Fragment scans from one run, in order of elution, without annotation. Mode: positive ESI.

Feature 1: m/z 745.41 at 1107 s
Peak	Peak m/z	Intensity
1	187.10	241
2	421.54	253
3	422.14	283
4	562.72	415
5	593.74	313
6	676.66	277
7	698.32	319
8	716.67	331
9	741.40	283
10	745.41	999

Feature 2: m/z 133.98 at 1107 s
Peak	Peak m/z	Intensity
1	88.95	231
2	98.46	162
3	103.97	187
4	114.57	151
5	115.97	275
6	115.99	180
7	116.47	195
8	121.96	151
9	124.97	448
10	133.98	999

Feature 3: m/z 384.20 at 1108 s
Peak	Peak m/z	Intensity
1	85.57	110
2	144.39	137
3	164.05	99
4	304.86	105
5	321.86	105
6	334.91	108
7	352.50	103
8	363.37	105
9	370.20	105
10	384.20	999

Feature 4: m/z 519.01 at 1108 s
Peak	Peak m/z	Intensity
1	336.97	596
2	369.51	555
3	403.14	666
4	424.34	484
5	472.82	555
6	476.80	616
7	479.49	464
8	499.00	939
9	507.49	999
10	516.79	605

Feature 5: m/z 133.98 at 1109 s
Peak	Peak m/z	Intensity
1	51.93	155
2	62.53	165
3	68.40	158
4	101.97	158
5	106.07	158
6	106.96	241
7	107.96	165
8	116.93	323
9	124.98	226
10	133.98	999

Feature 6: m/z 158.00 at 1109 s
Peak	Peak m/z	Intensity
1	97.96	360
2	106.96	525
3	115.97	982
4	116.98	514
5	124.97	999
6	133.98	834
7	134.48	360
8	134.99	417
9	142.98	382
10	144.58	417

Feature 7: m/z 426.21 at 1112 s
Peak	Peak m/z	Intensity
1	169.02	304
2	339.95	333
3	342.21	327
4	351.37	315
5	357.23	345
6	359.87	310
7	390.32	321
8	405.34	321
9	417.80	321
10	426.21	999

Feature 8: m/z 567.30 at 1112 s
Peak	Peak m/z	Intensity
1	299.88	305
2	473.03	246
3	523.80	235
4	537.47	235
5	542.79	251
6	544.99	246
7	564.29	251
8	564.62	230
9	567.01	256
10	567.30	999

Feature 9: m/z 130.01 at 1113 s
Peak	Peak m/z	Intensity
1	88.98	999
2	90.51	951
3	112.93	935
4	121.00	870
5	130.01	854

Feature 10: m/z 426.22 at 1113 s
Peak	Peak m/z	Intensity
1	133.08	575
2	168.11	547
3	332.34	566
4	362.64	584
5	366.87	999
6	392.02	528
7	409.55	518
8	413.51	509
9	423.21	518
10	426.21	924

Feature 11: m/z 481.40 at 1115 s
Peak	Peak m/z	Intensity
1	133.08	351
2	143.02	382
3	344.25	351
4	388.63	484
5	410.20	468
6	436.32	414
7	450.24	421
8	481.22	421
9	481.39	999
10	481.48	406

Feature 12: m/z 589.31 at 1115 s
Peak	Peak m/z	Intensity
1	155.06	443
2	193.71	608
3	230.94	460
4	456.43	434
5	499.81	452
6	506.84	487
7	507.83	434
8	530.85	547
9	536.26	539
10	589.32	999

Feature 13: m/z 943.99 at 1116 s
Peak	Peak m/z	Intensity
1	451.48	365
2	771.17	478
3	771.63	313
4	785.71	348
5	786.60	365
6	790.23	321
7	870.37	460
8	918.62	434
9	943.99	999
10	944.12	625

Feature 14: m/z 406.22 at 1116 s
Peak	Peak m/z	Intensity
1	155.60	231
2	190.05	182
3	285.17	179
4	299.85	186
5	347.83	179
6	350.03	186
7	366.17	200
8	395.22	175
9	404.18	175
10	406.22	999

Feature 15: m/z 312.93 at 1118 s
Peak	Peak m/z	Intensity
1	201.04	303
2	246.86	338
3	250.94	328
4	258.90	442
5	269.92	373
6	276.91	586
7	294.92	999
8	295.20	303
9	308.93	403
10	312.93	507

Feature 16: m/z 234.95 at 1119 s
Peak	Peak m/z	Intensity
1	84.99	371
2	92.93	320
3	168.93	320
4	168.97	327
5	193.51	320
6	198.93	773
7	210.96	377
8	213.94	327
9	231.98	390
10	234.95	999

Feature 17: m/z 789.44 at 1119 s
Peak	Peak m/z	Intensity
1	461.25	313
2	568.73	279
3	634.75	356
4	690.78	271
5	693.26	415
6	696.64	415
7	705.74	288
8	733.20	372
9	789.44	999
10	789.53	330

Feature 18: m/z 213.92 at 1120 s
Peak	Peak m/z	Intensity
1	115.97	686
2	133.98	999
3	134.98	558
4	142.98	729
5	163.00	539
6	165.43	429
7	174.98	411
8	192.44	490
9	200.95	411
10	201.45	417

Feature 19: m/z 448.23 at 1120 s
Peak	Peak m/z	Intensity
1	110.24	445
2	197.83	454
3	308.91	490
4	321.39	472
5	358.87	636
6	400.52	509
7	410.88	445
8	412.48	554
9	433.86	454
10	448.23	999

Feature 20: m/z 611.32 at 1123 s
Peak	Peak m/z	Intensity
1	308.19	196
2	495.85	208
3	497.59	228
4	514.17	220
5	519.31	252
6	596.99	208
7	608.31	236
8	608.82	320
9	609.32	292
10	611.33	999

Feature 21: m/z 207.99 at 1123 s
Peak	Peak m/z	Intensity
1	105.06	500
2	145.96	527
3	157.94	999
4	166.96	500
5	175.95	527
6	178.46	537
7	183.95	583
8	186.97	509
9	191.94	527
10	202.96	527

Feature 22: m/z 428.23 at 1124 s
Peak	Peak m/z	Intensity
1	239.24	330
2	321.90	330
3	342.20	335
4	348.21	313
5	367.85	367
6	384.86	302
7	408.98	330
8	416.71	319
9	426.71	302
10	428.23	999

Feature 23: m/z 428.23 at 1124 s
Peak	Peak m/z	Intensity
1	287.14	156
2	367.37	175
3	367.86	156
4	388.87	162
5	396.87	153
6	404.77	153
7	425.72	181
8	426.22	153
9	427.88	156
10	428.23	999

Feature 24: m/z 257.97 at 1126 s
Peak	Peak m/z	Intensity
1	63.40	409
2	81.96	386
3	124.98	424
4	133.80	424
5	133.98	447
6	172.97	492
7	203.93	439
8	226.62	477
9	228.63	424
10	234.95	999

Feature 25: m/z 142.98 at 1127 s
Peak	Peak m/z	Intensity
1	106.96	395
2	114.01	388
3	115.97	395
4	120.02	388
5	121.97	891
6	122.97	381
7	124.97	697
8	131.96	431
9	133.98	740
10	142.98	999

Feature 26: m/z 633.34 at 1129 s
Peak	Peak m/z	Intensity
1	347.71	282
2	419.81	250
3	486.85	365
4	505.76	378
5	539.77	243
6	622.33	243
7	622.85	256
8	630.33	275
9	630.88	250
10	633.34	999

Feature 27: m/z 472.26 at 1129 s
Peak	Peak m/z	Intensity
1	155.14	388
2	359.91	410
3	389.56	424
4	421.84	381
5	454.29	359
6	455.21	525
7	459.25	417
8	470.25	999
9	470.75	870
10	472.26	970

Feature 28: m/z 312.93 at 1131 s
Peak	Peak m/z	Intensity
1	104.18	310
2	216.39	310
3	241.46	295
4	258.89	414
5	258.91	321
6	262.90	300
7	276.91	999
8	294.92	926
9	294.96	414
10	312.93	383

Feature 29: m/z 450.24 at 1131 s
Peak	Peak m/z	Intensity
1	177.12	349
2	288.90	306
3	377.86	360
4	396.84	284
5	397.91	262
6	398.82	333
7	414.85	273
8	427.88	273
9	435.26	349
10	450.25	999

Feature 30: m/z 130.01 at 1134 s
Peak	Peak m/z	Intensity
1	58.89	140
2	75.18	280
3	106.50	526
4	108.04	202
5	113.96	403
6	117.48	403
7	118.01	999
8	130.01	298
9	130.16	272

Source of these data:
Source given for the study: mouse
Mass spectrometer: maXis
Data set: Autism MIA mouse model 20140808
